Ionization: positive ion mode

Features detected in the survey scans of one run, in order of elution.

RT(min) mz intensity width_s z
5.08 171.999 1.1e1 12 -
5.08 130.009 1.0e1 13 -
5.09 112.958 1.1e1 5 -
5.10 479.136 8.1e0 4 -
5.11 177.059 1.9e1 3 -
5.12 627.199 2.8e1 4 -
5.12 127.042 9.9e0 3 -
5.12 186.964 3.6e1 11 -
5.12 351.080 3.2e1 5 -
5.12 114.975 1.1e1 3 -
5.12 145.052 1.0e1 3 -
5.13 594.281 3.3e1 6 -
5.13 552.274 2.7e1 4 -
5.13 100.511 9.8e0 8 -
5.14 595.178 3.9e1 4 -
5.14 102.096 2.2e1 13 -
5.15 787.225 3.7e1 3 -
5.15 803.256 2.5e1 5 -
5.15 102.013 8.4e0 4 -
5.16 112.017 2.1e1 8 -
5.16 110.019 1.8e1 13 -
5.17 130.970 6.0e1 30 -
5.18 639.199 4.5e1 3 -
5.18 655.196 1.9e1 4 -
5.18 115.966 1.8e1 6 -
5.18 607.181 1.2e1 3 -
5.19 114.972 1.6e1 6 -
5.21 111.987 2.5e1 7 -
5.22 112.019 1.5e1 11 -
5.22 130.007 8.1e0 7 -
5.23 354.092 4.3e1 5 -
5.23 159.967 1.0e1 8 -
5.28 522.265 3.3e1 2 -
5.29 636.066 1.5e1 3 -
5.29 741.204 1.0e1 3 -
5.29 1041.201 3.2e1 2 -
5.29 593.063 2.1e1 3 -
5.29 546.048 2.0e1 4 -
5.30 592.069 5.7e1 4 -
5.30 771.230 2.7e1 3 -
5.30 590.094 2.6e1 4 -
5.30 102.093 2.0e1 9 -
5.30 509.140 1.6e1 6 -
5.30 426.034 1.3e1 4 -
5.30 520.238 1.0e1 3 -
5.31 829.194 3.8e1 3 -
5.32 469.062 1.6e1 6 -
5.33 142.965 9.1e0 3 -
5.35 115.965 1.5e1 8 -
5.35 158.002 1.5e1 11 -
5.35 993.307 1.2e1 2 -
5.37 186.964 3.0e1 3 -
5.37 110.019 2.5e1 4 -
5.37 114.976 1.5e1 7 -
5.38 155.002 2.1e1 5 -
5.38 114.970 1.3e1 5 -
5.39 145.935 1.5e1 5 -
5.39 158.007 1.5e1 3 -
5.39 130.013 9.3e0 5 -
5.41 115.967 1.7e1 9 -
5.44 112.960 1.1e1 14 -
5.45 117.935 8.1e0 5 -
5.47 100.511 1.4e1 9 -
5.47 145.939 1.3e1 4 -
5.48 112.018 2.8e1 25 -
5.48 175.150 1.6e1 3 -
5.48 437.171 1.0e1 4 -
5.49 171.995 1.2e1 4 -
5.50 145.936 9.3e0 4 -
5.50 744.225 4.5e1 3 -
5.50 158.005 2.0e1 6 -
5.51 331.088 5.8e1 4 -
5.51 154.995 2.0e1 6 -
5.52 492.140 1.0e1 5 -
5.52 100.508 9.1e0 5 -
5.53 671.211 3.4e1 3 -
5.53 143.962 9.6e0 5 -
5.54 110.021 1.7e1 11 -
5.55 718.220 9.1e0 4 -
5.56 715.219 1.6e1 5 -
5.60 100.512 1.4e1 9 -
5.61 128.955 5.5e1 55 -
5.62 110.022 1.7e1 5 -
5.63 719.224 6.3e1 4 1
5.63 115.967 1.7e1 5 -
5.63 117.961 1.0e1 3 -
5.64 171.995 1.3e1 4 -
5.65 139.993 1.7e1 6 -
5.65 112.962 1.6e1 4 -
5.66 186.961 4.3e1 25 -
5.66 149.950 9.1e0 7 -
5.67 158.003 1.2e1 8 -
5.67 143.968 1.0e1 11 -
5.69 110.021 1.9e1 21 -
5.69 405.123 1.7e1 2 -
5.69 117.960 8.1e0 12 -
5.70 740.211 1.3e1 3 -
5.70 201.010 1.0e1 8 -
5.70 111.523 9.1e0 5 -
5.71 567.176 4.7e1 5 -
5.72 137.992 1.0e1 14 -
5.73 100.511 1.4e1 12 -
5.74 112.961 9.4e0 6 -
5.75 111.989 1.5e1 7 -
5.77 214.158 1.4e1 2 -
5.79 141.962 6.1e1 17 -
5.79 154.997 2.3e1 9 -
5.79 117.960 8.1e0 12 -
5.80 271.198 2.1e1 3 -
5.80 158.008 1.7e1 4 -
5.81 331.093 2.9e1 4 -
5.82 169.978 1.8e1 7 -
5.83 171.995 1.3e1 5 -
5.83 831.208 1.6e1 4 -
5.83 149.953 9.1e0 4 -
5.83 102.018 8.4e0 3 -
5.84 112.015 3.3e1 10 -
5.84 156.968 8.9e0 4 -
5.85 210.026 1.6e1 2 -
5.86 128.956 3.6e1 2 -
5.88 145.932 1.5e1 4 -
5.89 114.975 1.3e1 14 -
5.89 121.029 1.2e1 5 -
5.89 139.039 4.1e1 3 -
5.90 139.997 9.6e0 6 -
5.91 115.966 1.9e1 8 -
5.91 171.152 1.0e1 5 -
5.91 232.982 9.6e0 4 -
5.93 130.007 1.0e1 6 -
5.93 527.163 9.6e0 4 -
5.94 358.146 2.1e1 3 -
5.94 689.212 1.8e1 6 -
5.94 341.147 1.1e1 4 -
5.94 1476.880 8.1e0 4 -
5.95 1713.871 2.1e1 3 -
5.95 158.005 2.0e1 5 -
5.95 182.991 1.2e1 6 -
5.95 1477.788 1.2e1 3 -
5.95 156.974 1.0e1 4 -
5.95 1281.870 9.9e0 5 -
5.96 130.973 4.8e1 4 -
5.97 102.091 1.8e1 5 -
5.99 145.934 1.5e1 4 -
6.00 141.965 6.0e1 8 -
6.00 201.008 1.2e1 4 -
6.00 139.990 1.1e1 11 -
6.01 1478.451 9.1e0 3 -
6.02 158.009 1.5e1 5 -
6.04 128.955 5.9e1 5 -
6.04 100.511 1.6e1 10 -
6.05 631.184 1.6e1 4 -
6.07 111.988 2.8e1 5 -
6.07 102.094 1.5e1 5 -
6.07 159.964 1.0e1 4 -
6.08 115.969 2.1e1 6 -
6.08 660.218 1.9e1 5 -
6.09 112.962 1.5e1 9 -
6.09 353.085 1.3e1 4 -
6.11 690.229 3.0e1 5 -
6.11 171.998 1.2e1 5 -
6.14 155.005 1.6e1 4 -
6.15 149.954 1.1e1 5 -
6.16 117.940 1.0e1 4 -
6.18 111.521 8.1e0 13 -
6.19 128.953 5.6e1 3 -
6.19 111.984 2.3e1 5 -
6.19 110.021 2.0e1 10 -
6.20 142.965 8.1e0 5 -
6.21 102.091 1.4e1 11 -
6.22 143.959 9.1e0 4 -
6.22 557.178 3.4e1 4 -
6.22 115.970 2.0e1 5 -
6.24 1462.003 2.1e1 5 -
6.24 100.510 1.7e1 13 -
6.24 159.966 1.1e1 6 -
6.25 186.960 4.4e1 5 -
6.27 143.964 1.2e1 4 -
6.28 689.224 5.6e1 3 -
6.29 110.021 2.0e1 7 -
6.29 102.096 2.0e1 4 -
6.30 186.965 4.6e1 5 -
6.30 433.145 1.0e1 3 -
6.31 215.170 1.0e1 2 -
6.32 1461.481 1.2e1 6 -
6.33 179.144 4.6e1 4 -
6.33 161.137 2.6e1 4 -
6.33 714.308 1.8e1 4 -
6.33 643.377 9.1e0 4 -
6.33 114.971 1.4e1 3 -
6.37 169.982 1.5e1 7 -
6.38 186.960 4.6e1 5 -
6.38 111.982 2.3e1 7 -
6.38 102.092 1.7e1 6 -
6.38 139.024 8.9e0 4 -
6.38 111.523 9.0e0 4 -
6.40 802.236 4.9e1 3 -
6.40 559.179 3.3e1 3 -
6.40 177.056 2.5e1 3 -
6.41 255.219 4.4e1 4 -
6.44 155.000 2.5e1 6 -
